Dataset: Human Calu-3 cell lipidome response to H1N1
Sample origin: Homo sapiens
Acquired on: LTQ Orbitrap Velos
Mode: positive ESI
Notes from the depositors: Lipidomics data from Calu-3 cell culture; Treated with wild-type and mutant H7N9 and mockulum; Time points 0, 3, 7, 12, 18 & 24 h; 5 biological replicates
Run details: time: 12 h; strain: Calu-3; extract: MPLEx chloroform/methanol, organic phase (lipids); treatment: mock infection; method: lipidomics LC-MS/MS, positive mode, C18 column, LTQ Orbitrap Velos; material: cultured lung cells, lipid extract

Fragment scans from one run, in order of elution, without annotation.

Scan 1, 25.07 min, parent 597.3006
mass/charge | Abundance
219.202 | 18
311.348 | 19
341.373 | 18
455.118 | 100
483.427 | 21
508.306 | 19
512.430 | 17
537.299 | 19
539.352 | 27
541.457 | 20
561.442 | 34
579.539 | 88
580.452 | 16
588.493 | 43

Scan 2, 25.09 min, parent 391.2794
mass/charge | Abundance
113.081 | 28
148.928 | 100
166.995 | 20
195.177 | 5
250.966 | 25
261.143 | 23
279.108 | 98
331.119 | 4
335.163 | 4
349.308 | 3
355.165 | 3
373.354 | 29
374.243 | 7
382.754 | 3

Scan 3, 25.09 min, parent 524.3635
mass/charge | Abundance
104.106 | 30
124.998 | 3
184.071 | 100
211.091 | 1
224.976 | 2
242.941 | 2
258.106 | 1
266.997 | 2
341.301 | 2
506.354 | 2
524.356 | 25

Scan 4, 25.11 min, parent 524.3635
mass/charge | Abundance
183.993 | 30
306.096 | 1
339.257 | 3
391.456 | 1
450.376 | 1
463.449 | 1
464.310 | 6
469.087 | 20
488.214 | 2
506.345 | 100
507.417 | 11
516.066 | 2

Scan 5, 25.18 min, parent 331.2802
mass/charge | Abundance
90.884 | 12
95.084 | 32
98.983 | 100
108.043 | 40
109.099 | 16
174.946 | 13
177.159 | 18
191.176 | 23
203.104 | 28
217.191 | 24
231.206 | 19
271.240 | 26
313.246 | 30
313.324 | 83

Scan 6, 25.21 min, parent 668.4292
mass/charge | Abundance
335.147 | 3
369.292 | 3
412.247 | 4
441.385 | 9
552.354 | 3
557.334 | 4
592.169 | 3
609.188 | 4
613.263 | 100
623.400 | 4
637.487 | 3
650.393 | 12
651.432 | 11
652.337 | 3

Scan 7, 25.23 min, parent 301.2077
mass/charge | Abundance
175.116 | 8
193.084 | 9
211.188 | 10
224.143 | 9
227.202 | 13
230.114 | 7
231.185 | 9
240.291 | 39
241.127 | 19
241.912 | 6
255.224 | 40
258.977 | 34
283.168 | 100
284.130 | 14

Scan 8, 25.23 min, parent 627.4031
mass/charge | Abundance
95.084 | 17
106.876 | 7
135.078 | 6
219.171 | 100
295.190 | 18
296.192 | 9
304.941 | 35
313.115 | 6
313.200 | 19
341.302 | 12
360.966 | 23
450.969 | 16
542.243 | 9
627.397 | 17

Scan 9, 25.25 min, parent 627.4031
mass/charge | Abundance
219.193 | 45
296.230 | 10
341.328 | 100
369.243 | 8
371.198 | 15
381.126 | 10
495.496 | 8
503.259 | 12
526.420 | 9
545.219 | 8
565.570 | 21
571.401 | 11
609.382 | 39
610.267 | 12

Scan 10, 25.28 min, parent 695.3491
mass/charge | Abundance
157.131 | 20
167.010 | 15
178.794 | 14
184.070 | 100
311.024 | 14
333.373 | 13
469.093 | 20
492.335 | 18
506.343 | 68
557.429 | 52
573.816 | 16
659.179 | 15
686.922 | 14

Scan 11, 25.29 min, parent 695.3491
mass/charge | Abundance
184.130 | 21
459.289 | 18
505.482 | 37
506.393 | 65
552.387 | 22
557.457 | 24
610.380 | 38
621.318 | 22
634.367 | 27
639.472 | 20
656.492 | 16
660.473 | 18
663.739 | 18
677.338 | 100

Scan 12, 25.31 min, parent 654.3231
mass/charge | Abundance
221.058 | 12
397.274 | 8
453.922 | 10
572.114 | 8
596.334 | 31
598.303 | 27
609.730 | 9
618.274 | 15
619.232 | 15
623.532 | 8
627.886 | 10
635.603 | 11
636.437 | 52
637.423 | 100

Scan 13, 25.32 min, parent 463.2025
mass/charge | Abundance
235.174 | 3
319.287 | 2
403.290 | 4
407.240 | 4
418.205 | 2
421.255 | 8
443.179 | 6
444.509 | 8
445.448 | 20
446.394 | 4
453.319 | 3
459.206 | 11
460.278 | 14
461.188 | 100

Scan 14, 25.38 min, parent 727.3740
mass/charge | Abundance
470.537 | 3
471.423 | 2
536.315 | 2
539.513 | 3
598.724 | 3
628.644 | 6
666.527 | 4
667.597 | 26
668.517 | 16
669.400 | 100
708.929 | 7
709.633 | 10
710.500 | 9
718.401 | 3

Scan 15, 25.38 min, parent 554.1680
mass/charge | Abundance
106.049 | 10
111.115 | 5
117.068 | 5
117.089 | 4
133.084 | 100
167.978 | 7
177.109 | 21
239.146 | 5
296.193 | 7
314.204 | 6
327.196 | 8
369.331 | 12
492.247 | 25
493.247 | 5

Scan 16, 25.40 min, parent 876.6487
mass/charge | Abundance
97.100 | 12
99.115 | 4
111.115 | 5
117.089 | 20
131.068 | 7
133.084 | 100
161.115 | 3
175.094 | 4
177.109 | 30
184.070 | 5
221.135 | 3
227.197 | 6
301.207 | 42
302.210 | 14

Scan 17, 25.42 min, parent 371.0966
mass/charge | Abundance
106.085 | 7
116.966 | 32
118.982 | 3
192.895 | 3
195.033 | 100
266.996 | 5
268.946 | 8
285.006 | 36
309.274 | 5
310.305 | 5
310.992 | 5
326.301 | 3
329.003 | 2
355.065 | 13

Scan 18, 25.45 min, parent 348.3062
mass/charge | Abundance
132.008 | 4
135.118 | 5
136.060 | 100
154.118 | 11
215.029 | 9
230.138 | 5
233.039 | 8
261.033 | 11
266.739 | 4
293.028 | 4
305.024 | 20
330.194 | 7
330.278 | 4

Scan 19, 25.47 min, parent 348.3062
mass/charge | Abundance
135.860 | 100
151.196 | 43
152.084 | 53
209.176 | 27
221.088 | 27
246.256 | 29
248.054 | 28
262.045 | 29
288.297 | 97
316.133 | 22
320.278 | 43
329.725 | 58
331.244 | 96
334.146 | 47

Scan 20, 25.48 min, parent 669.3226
mass/charge | Abundance
181.023 | 20
189.028 | 3
245.090 | 6
246.093 | 3
283.105 | 8
284.109 | 5
313.115 | 20
314.119 | 14
369.177 | 58
370.181 | 64
557.198 | 17
558.202 | 44
613.259 | 21
614.263 | 100

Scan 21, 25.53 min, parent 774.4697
mass/charge | Abundance
184.054 | 100
264.058 | 12
463.194 | 12
481.365 | 12
505.540 | 14
574.613 | 15
592.006 | 11
625.531 | 11
664.112 | 9
689.558 | 16
702.639 | 12
714.480 | 12
756.706 | 60
757.517 | 20

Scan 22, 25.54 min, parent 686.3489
mass/charge | Abundance
429.156 | 32
430.154 | 63
431.165 | 26
432.264 | 24
468.325 | 22
475.972 | 20
496.308 | 100
565.432 | 34
626.543 | 27
627.464 | 19
630.381 | 53
655.410 | 16
668.602 | 44
669.643 | 41

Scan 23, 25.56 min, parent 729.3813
mass/charge | Abundance
473.136 | 27
614.119 | 13
659.673 | 13
669.583 | 100
670.579 | 69
671.287 | 90
673.540 | 11
685.176 | 23
698.214 | 25
701.695 | 17
710.620 | 21
711.585 | 68
712.565 | 28
715.596 | 16

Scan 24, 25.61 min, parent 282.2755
mass/charge | Abundance
111.102 | 3
127.972 | 2
142.106 | 4
156.125 | 2
177.090 | 3
184.228 | 3
191.047 | 4
198.202 | 3
212.208 | 5
226.170 | 4
247.191 | 59
264.189 | 4
265.205 | 100
282.274 | 12

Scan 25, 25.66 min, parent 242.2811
mass/charge | Abundance
81.013 | 14
135.090 | 19
141.129 | 16
182.111 | 18
183.200 | 17
184.208 | 11
186.131 | 10
198.122 | 9
200.062 | 13
200.872 | 10
206.223 | 26
215.121 | 11
224.148 | 100
225.132 | 71

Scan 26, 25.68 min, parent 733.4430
mass/charge | Abundance
124.935 | 1
135.078 | 21
149.094 | 4
151.073 | 18
164.918 | 6
184.070 | 100
185.074 | 8
189.125 | 9
191.140 | 66
192.142 | 1
207.134 | 5
398.163 | 1
409.167 | 2
548.229 | 7

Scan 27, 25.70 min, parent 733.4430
mass/charge | Abundance
184.091 | 100
476.529 | 22
532.433 | 16
548.283 | 38
561.514 | 16
675.485 | 49
677.446 | 19
688.308 | 17
698.586 | 28
701.660 | 16
714.796 | 34
715.541 | 82
716.453 | 36
724.754 | 18

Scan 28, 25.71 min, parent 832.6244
mass/charge | Abundance
97.100 | 8
111.115 | 5
117.089 | 15
125.131 | 2
131.068 | 6
133.084 | 100
135.099 | 3
175.094 | 3
177.109 | 27
184.070 | 27
221.135 | 3
227.197 | 5
269.282 | 2
745.464 | 23

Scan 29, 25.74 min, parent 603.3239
mass/charge | Abundance
95.084 | 8
97.100 | 4
109.100 | 6
121.099 | 5
123.115 | 4
135.115 | 3
165.028 | 4
183.039 | 36
228.999 | 74
304.940 | 4
379.101 | 25
435.163 | 100
516.305 | 5
603.331 | 4

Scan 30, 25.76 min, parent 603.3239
mass/charge | Abundance
313.350 | 28
319.300 | 55
397.206 | 24
417.295 | 25
435.256 | 93
445.184 | 40
497.283 | 41
529.729 | 28
545.244 | 100
561.343 | 35
575.287 | 48
584.565 | 52
585.357 | 57
586.361 | 23

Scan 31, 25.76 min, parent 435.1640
mass/charge | Abundance
98.983 | 28
130.084 | 4
165.029 | 18
183.039 | 72
184.070 | 1
208.950 | 1
210.947 | 5
212.944 | 2
215.080 | 1
228.999 | 100
361.091 | 3
379.102 | 10
417.153 | 2
435.162 | 7

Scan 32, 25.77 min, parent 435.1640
mass/charge | Abundance
165.035 | 1
182.993 | 12
210.961 | 2
228.952 | 100
320.886 | 6
322.890 | 19
323.674 | 1
324.889 | 7
375.323 | 1
379.099 | 92
393.255 | 1
417.397 | 4

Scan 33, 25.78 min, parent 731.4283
mass/charge | Abundance
97.074 | 11
119.071 | 8
133.085 | 11
184.070 | 100
185.074 | 14
191.140 | 58
253.002 | 9
293.289 | 9
340.289 | 14
341.920 | 8
430.694 | 8
529.676 | 9
646.073 | 11
646.723 | 10

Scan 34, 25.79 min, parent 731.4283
mass/charge | Abundance
475.208 | 3
646.209 | 4
658.447 | 22
668.979 | 3
671.367 | 4
673.528 | 6
675.360 | 2
695.447 | 4
696.535 | 5
699.392 | 2
712.811 | 4
713.547 | 13
714.418 | 100
723.269 | 2

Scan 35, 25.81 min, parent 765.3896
mass/charge | Abundance
484.228 | 24
631.544 | 18
636.330 | 95
661.512 | 28
667.580 | 100
680.412 | 19
704.938 | 21
706.595 | 19
707.581 | 72
712.564 | 22
720.660 | 16
721.717 | 23
730.483 | 39
747.775 | 73

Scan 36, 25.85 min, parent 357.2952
mass/charge | Abundance
95.084 | 12
109.100 | 12
115.037 | 9
121.099 | 22
135.115 | 20
149.130 | 12
227.922 | 12
247.238 | 31
265.248 | 27
267.964 | 30
287.003 | 25
316.853 | 100
326.849 | 21
339.283 | 16

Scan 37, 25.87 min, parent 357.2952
mass/charge | Abundance
113.151 | 2
115.011 | 10
132.998 | 7
199.140 | 3
227.068 | 6
245.202 | 21
247.240 | 25
265.239 | 100
283.216 | 66
297.174 | 3
321.313 | 3
329.368 | 4
339.264 | 100
340.282 | 3

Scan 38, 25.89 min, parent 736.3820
mass/charge | Abundance
184.084 | 4
530.354 | 1
546.314 | 100
547.279 | 15
651.098 | 3
675.528 | 1
676.523 | 2
693.454 | 1
694.460 | 1
701.576 | 1
717.591 | 2
718.730 | 9
719.528 | 5

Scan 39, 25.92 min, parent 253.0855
mass/charge | Abundance
95.084 | 9
108.925 | 62
109.100 | 11
116.966 | 51
126.935 | 13
132.961 | 22
150.953 | 19
168.982 | 100
193.000 | 12
195.033 | 35
211.027 | 10
229.920 | 80
235.163 | 8
239.915 | 21

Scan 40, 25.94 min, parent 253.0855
mass/charge | Abundance
125.077 | 5
139.096 | 7
151.134 | 8
169.023 | 12
175.018 | 5
177.001 | 6
179.185 | 5
193.034 | 47
194.999 | 91
197.130 | 11
207.225 | 16
211.000 | 92
217.235 | 28
235.208 | 100

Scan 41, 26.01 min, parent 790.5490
mass/charge | Abundance
176.999 | 2
184.225 | 5
354.106 | 3
357.400 | 2
591.560 | 5
605.626 | 57
660.310 | 2
692.608 | 3
705.658 | 3
731.618 | 2
754.138 | 3
772.630 | 10
773.636 | 100
774.840 | 2

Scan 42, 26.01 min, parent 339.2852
mass/charge | Abundance
95.084 | 29
97.100 | 21
107.084 | 8
109.100 | 23
111.115 | 10
121.100 | 22
123.115 | 9
135.115 | 21
149.130 | 12
163.146 | 7
247.238 | 14
265.249 | 25
309.321 | 11
339.284 | 100

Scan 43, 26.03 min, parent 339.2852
mass/charge | Abundance
95.121 | 3
109.107 | 3
125.104 | 2
135.149 | 4
149.102 | 3
151.055 | 4
177.196 | 3
213.139 | 3
247.209 | 33
265.239 | 100
279.148 | 2
283.171 | 26
321.265 | 16
322.361 | 3

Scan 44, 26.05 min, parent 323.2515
mass/charge | Abundance
127.128 | 7
154.974 | 8
191.197 | 6
211.118 | 17
212.956 | 9
221.206 | 7
231.270 | 7
239.184 | 10
245.175 | 8
263.188 | 15
265.059 | 13
278.773 | 9
281.276 | 12
305.262 | 100

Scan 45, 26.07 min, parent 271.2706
mass/charge | Abundance
122.979 | 3
140.989 | 8
158.152 | 9
159.147 | 24
168.004 | 4
179.003 | 5
181.031 | 9
193.020 | 9
213.908 | 6
229.920 | 15
230.924 | 17
231.918 | 100
239.915 | 4
241.914 | 25

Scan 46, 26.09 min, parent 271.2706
mass/charge | Abundance
125.160 | 2
129.122 | 2
141.074 | 2
159.109 | 100
159.943 | 2
173.147 | 5
193.089 | 2
197.182 | 6
199.037 | 2
211.089 | 4
212.161 | 2
243.243 | 4
253.191 | 14
254.129 | 3

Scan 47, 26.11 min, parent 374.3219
mass/charge | Abundance
238.915 | 9
287.099 | 18
289.200 | 9
314.243 | 15
315.154 | 12
316.147 | 14
324.356 | 10
328.303 | 10
332.107 | 10
339.135 | 23
347.959 | 9
356.397 | 100
357.382 | 95
358.287 | 17

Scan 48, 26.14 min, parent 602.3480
mass/charge | Abundance
166.020 | 26
219.171 | 16
241.153 | 3
384.184 | 22
602.347 | 100

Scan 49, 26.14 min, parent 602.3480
mass/charge | Abundance
165.904 | 11
219.077 | 2
241.156 | 2
384.132 | 44
584.409 | 1
602.347 | 100

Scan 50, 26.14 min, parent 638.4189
mass/charge | Abundance
343.337 | 3
353.182 | 7
354.186 | 11
355.188 | 9
380.311 | 6
393.082 | 4
394.084 | 8
395.088 | 6
471.111 | 3
526.174 | 16
527.177 | 35
582.232 | 18
583.236 | 100
583.321 | 7

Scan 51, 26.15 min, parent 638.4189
mass/charge | Abundance
354.197 | 1
380.338 | 2
501.600 | 1
504.663 | 1
519.207 | 1
526.425 | 2
527.291 | 3
554.261 | 1
581.390 | 4
582.421 | 18
583.308 | 100
616.997 | 1
621.463 | 2

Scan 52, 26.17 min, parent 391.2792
mass/charge | Abundance
113.126 | 32
148.932 | 75
167.002 | 17
195.224 | 9
251.118 | 32
260.989 | 20
279.138 | 100
285.137 | 5
287.115 | 3
331.211 | 10
335.190 | 13
347.323 | 9
355.363 | 5
373.323 | 43

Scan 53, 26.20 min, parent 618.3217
mass/charge | Abundance
391.133 | 34
400.313 | 36
402.368 | 27
513.058 | 29
532.987 | 26
558.363 | 42
559.451 | 80
574.207 | 38
575.270 | 32
582.838 | 35
599.335 | 34
600.477 | 100
601.881 | 25
606.335 | 28

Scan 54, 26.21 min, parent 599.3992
mass/charge | Abundance
133.084 | 2
163.110 | 2
164.113 | 2
219.171 | 89
220.174 | 100
221.177 | 36
540.314 | 1
546.250 | 1
579.709 | 1
593.261 | 1

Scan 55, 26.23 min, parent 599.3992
mass/charge | Abundance
203.106 | 2
204.136 | 1
219.075 | 88
220.085 | 100
221.086 | 40
525.406 | 4
526.344 | 10
580.463 | 3
581.522 | 13
582.321 | 38
591.027 | 4

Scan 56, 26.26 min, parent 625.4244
mass/charge | Abundance
239.010 | 20
369.245 | 40
405.131 | 20
406.255 | 100
407.142 | 79
451.285 | 23
520.223 | 26
540.441 | 34
562.780 | 32
567.518 | 28
569.257 | 17
589.154 | 20
607.424 | 56
616.643 | 27

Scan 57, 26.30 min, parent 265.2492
mass/charge | Abundance
95.084 | 6
97.100 | 6
109.100 | 5
111.115 | 4
121.099 | 6
123.115 | 3
135.115 | 8
149.130 | 4
163.146 | 3
222.973 | 38
223.975 | 30
224.975 | 3
247.238 | 16
265.248 | 100

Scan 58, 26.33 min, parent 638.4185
mass/charge | Abundance
193.026 | 3
248.830 | 3
393.083 | 8
415.234 | 4
525.172 | 13
526.173 | 35
581.232 | 14
582.236 | 100
597.379 | 4
600.424 | 4

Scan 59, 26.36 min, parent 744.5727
mass/charge | Abundance
97.100 | 7
111.115 | 6
117.089 | 14
131.068 | 4
133.084 | 100
135.099 | 2
164.918 | 3
175.093 | 2
177.109 | 27
184.070 | 74
221.134 | 3
308.081 | 2
526.246 | 2
659.277 | 3

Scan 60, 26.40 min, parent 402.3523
mass/charge | Abundance
95.084 | 4
97.100 | 1
98.095 | 3
109.100 | 3
111.115 | 1
116.105 | 3
123.115 | 2
156.136 | 11
174.146 | 35
211.202 | 2
269.244 | 100
283.259 | 11
384.344 | 2
402.353 | 23

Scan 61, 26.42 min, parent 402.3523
mass/charge | Abundance
156.134 | 2
174.098 | 14
269.236 | 100
270.244 | 1
283.273 | 12
328.264 | 1
366.288 | 3
384.301 | 9
385.328 | 4

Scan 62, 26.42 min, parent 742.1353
mass/charge | Abundance
146.979 | 12
162.911 | 36
171.135 | 21
184.070 | 100
219.171 | 45
220.174 | 34
221.176 | 13
227.197 | 24
311.289 | 15
522.331 | 13
523.332 | 18
573.063 | 19
602.347 | 43
683.496 | 11

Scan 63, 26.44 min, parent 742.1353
mass/charge | Abundance
184.139 | 3
523.468 | 5
524.335 | 4
601.077 | 57
602.388 | 14
657.249 | 4
681.412 | 3
682.392 | 4
683.551 | 10
685.422 | 3
706.541 | 3
723.672 | 10
724.681 | 39
725.282 | 100

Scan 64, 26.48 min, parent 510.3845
mass/charge | Abundance
104.102 | 34
181.056 | 6
182.078 | 6
184.005 | 10
241.052 | 8
338.300 | 7
449.359 | 17
450.377 | 9
451.362 | 9
452.337 | 9
475.348 | 6
492.352 | 41
493.402 | 100
502.314 | 11

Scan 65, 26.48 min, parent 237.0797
mass/charge | Abundance
116.966 | 78
134.977 | 10
152.987 | 3
195.033 | 100
237.080 | 7

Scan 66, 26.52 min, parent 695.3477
mass/charge | Abundance
152.076 | 19
179.870 | 21
184.070 | 100
191.137 | 16
211.090 | 18
267.903 | 17
274.319 | 19
437.203 | 24
438.210 | 34
446.299 | 20
449.122 | 21
505.346 | 28
506.345 | 88
583.452 | 19

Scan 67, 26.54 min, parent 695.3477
mass/charge | Abundance
477.114 | 33
505.411 | 36
506.290 | 92
597.559 | 46
600.487 | 29
610.214 | 54
632.320 | 23
635.378 | 50
637.286 | 45
651.738 | 44
653.099 | 34
662.740 | 26
676.953 | 50
677.699 | 100

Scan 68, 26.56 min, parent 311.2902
mass/charge | Abundance
151.078 | 5
179.210 | 8
199.093 | 5
219.199 | 10
233.124 | 7
251.198 | 7
253.142 | 10
265.283 | 6
275.292 | 23
279.336 | 7
283.218 | 5
293.207 | 68
294.223 | 7
311.290 | 100

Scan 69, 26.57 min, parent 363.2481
mass/charge | Abundance
95.084 | 7
104.992 | 5
107.084 | 6
109.100 | 14
123.115 | 10
133.099 | 7
149.021 | 100
163.145 | 8
251.044 | 5
251.179 | 6
280.240 | 5
307.106 | 10
322.849 | 17
345.273 | 5

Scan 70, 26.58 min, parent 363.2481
mass/charge | Abundance
99.089 | 34
148.976 | 14
195.189 | 5
247.028 | 100
251.318 | 3
265.118 | 29
279.210 | 2
302.965 | 4
307.177 | 3
319.355 | 2
321.265 | 5
331.211 | 2
345.322 | 29
346.225 | 3

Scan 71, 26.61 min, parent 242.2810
mass/charge | Abundance
118.133 | 9
125.020 | 11
128.103 | 9
142.021 | 17
164.959 | 11
170.066 | 9
182.129 | 15
182.948 | 15
184.094 | 17
188.057 | 13
207.149 | 51
208.115 | 8
224.137 | 88
225.201 | 100

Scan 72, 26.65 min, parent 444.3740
mass/charge | Abundance
125.128 | 27
234.133 | 49
272.171 | 18
313.298 | 19
322.005 | 28
325.176 | 21
381.047 | 20
384.284 | 32
389.322 | 21
395.962 | 25
400.297 | 20
401.783 | 33
426.175 | 99
427.302 | 100

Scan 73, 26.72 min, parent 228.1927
mass/charge | Abundance
115.147 | 1
129.106 | 1
133.036 | 1
135.072 | 1
147.130 | 1
151.155 | 2
154.993 | 1
175.076 | 35
193.085 | 84
210.108 | 16
211.103 | 100
211.960 | 1

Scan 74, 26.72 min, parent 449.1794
mass/charge | Abundance
97.004 | 8
117.009 | 100
147.019 | 45
149.034 | 13
165.029 | 28
179.044 | 14
197.055 | 9
213.005 | 15
243.015 | 82
294.312 | 18
295.315 | 7
353.183 | 7
361.092 | 13
417.153 | 15

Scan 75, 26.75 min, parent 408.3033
mass/charge | Abundance
220.161 | 23
221.139 | 70
222.161 | 19
249.152 | 32
250.176 | 100
266.234 | 59
268.205 | 7
334.375 | 8
348.122 | 17
349.234 | 13
362.335 | 55
376.189 | 8
390.384 | 28
406.327 | 23

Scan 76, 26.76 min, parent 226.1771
mass/charge | Abundance
131.124 | 1
149.163 | 4
163.183 | 3
173.152 | 36
191.062 | 33
198.205 | 2
207.195 | 1
208.123 | 100
209.076 | 67

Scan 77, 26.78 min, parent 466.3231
mass/charge | Abundance
133.084 | 2
142.024 | 1
155.008 | 4
294.311 | 100
312.322 | 45
392.287 | 12
448.312 | 21
466.322 | 21

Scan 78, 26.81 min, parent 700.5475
mass/charge | Abundance
97.100 | 8
99.116 | 2
111.115 | 6
117.089 | 12
125.131 | 2
131.068 | 4
133.084 | 100
135.100 | 2
175.094 | 2
177.109 | 27
184.071 | 2
221.134 | 3
269.280 | 2
313.307 | 2

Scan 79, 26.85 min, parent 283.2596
mass/charge | Abundance
81.069 | 5
137.129 | 3
171.194 | 4
177.138 | 7
209.184 | 4
211.270 | 3
223.174 | 3
227.230 | 9
237.141 | 5
247.311 | 30
248.280 | 6
265.299 | 100
266.263 | 16
283.257 | 25

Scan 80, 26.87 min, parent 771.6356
mass/charge | Abundance
184.039 | 64
502.403 | 31
576.998 | 19
581.454 | 22
669.090 | 33
674.558 | 64
710.810 | 20
711.500 | 22
712.630 | 53
713.560 | 27
715.407 | 23
727.672 | 27
728.678 | 62
754.531 | 100

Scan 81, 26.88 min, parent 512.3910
mass/charge | Abundance
104.106 | 100
105.109 | 35
106.109 | 4
124.998 | 8
126.002 | 1
127.002 | 2
167.977 | 2
184.071 | 30
185.074 | 12
186.075 | 8
451.241 | 2
512.390 | 16

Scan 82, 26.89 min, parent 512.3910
mass/charge | Abundance
105.136 | 20
327.304 | 23
427.330 | 17
435.228 | 10
449.516 | 16
451.298 | 34
452.413 | 16
453.313 | 11
455.178 | 8
456.251 | 8
477.194 | 7
494.391 | 68
495.356 | 100
503.354 | 25

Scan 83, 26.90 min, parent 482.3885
mass/charge | Abundance
104.106 | 100
114.001 | 1
124.998 | 3
133.084 | 7
159.114 | 1
170.115 | 1
184.071 | 15
242.841 | 1
283.171 | 2
320.120 | 1
341.300 | 18
343.321 | 1
421.203 | 1

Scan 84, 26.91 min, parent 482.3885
mass/charge | Abundance
104.077 | 10
277.035 | 3
283.196 | 5
310.218 | 4
341.315 | 20
349.194 | 3
420.137 | 3
421.374 | 8
422.218 | 5
423.349 | 3
437.141 | 6
464.359 | 100
465.361 | 42
474.030 | 4

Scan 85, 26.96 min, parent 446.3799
mass/charge | Abundance
101.058 | 15
105.032 | 28
105.068 | 14
117.068 | 31
156.138 | 16
176.990 | 100
177.994 | 15
259.010 | 88
277.106 | 14
292.297 | 20
344.339 | 12
366.300 | 19
381.973 | 13
391.102 | 25

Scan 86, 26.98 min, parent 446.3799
mass/charge | Abundance
279.149 | 15
335.143 | 21
342.187 | 15
369.005 | 16
372.244 | 33
387.243 | 23
391.174 | 71
416.759 | 16
418.280 | 20
428.452 | 98
429.287 | 100
430.222 | 89
437.737 | 42
446.383 | 93

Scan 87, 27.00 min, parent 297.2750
mass/charge | Abundance
143.138 | 2
157.175 | 3
163.104 | 2
171.206 | 3
185.139 | 3
193.035 | 3
199.105 | 5
213.111 | 4
227.224 | 4
241.139 | 4
247.198 | 27
261.218 | 2
265.212 | 100
279.259 | 11

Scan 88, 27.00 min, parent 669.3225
mass/charge | Abundance
112.998 | 3
165.029 | 9
181.024 | 2
195.039 | 100
251.043 | 3
307.105 | 10
313.116 | 2
363.167 | 12
369.177 | 3
501.136 | 3
557.198 | 15
613.260 | 6

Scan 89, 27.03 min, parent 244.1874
mass/charge | Abundance
149.100 | 1
163.188 | 1
181.186 | 4
198.156 | 5
199.104 | 2
209.147 | 15
216.246 | 3
226.118 | 21
227.090 | 100

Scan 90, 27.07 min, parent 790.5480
mass/charge | Abundance
547.397 | 5
552.217 | 3
605.519 | 100
649.650 | 3
661.470 | 4
704.675 | 4
705.537 | 4
731.540 | 9
734.298 | 6
747.542 | 7
749.020 | 6
763.217 | 4
772.328 | 14
773.569 | 17

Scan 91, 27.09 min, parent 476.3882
mass/charge | Abundance
108.050 | 2
111.892 | 2
133.084 | 20
177.109 | 5
222.975 | 3
223.975 | 14
224.975 | 20
259.831 | 2
262.752 | 2
278.265 | 2
309.274 | 100
391.013 | 2
473.184 | 3
474.196 | 4
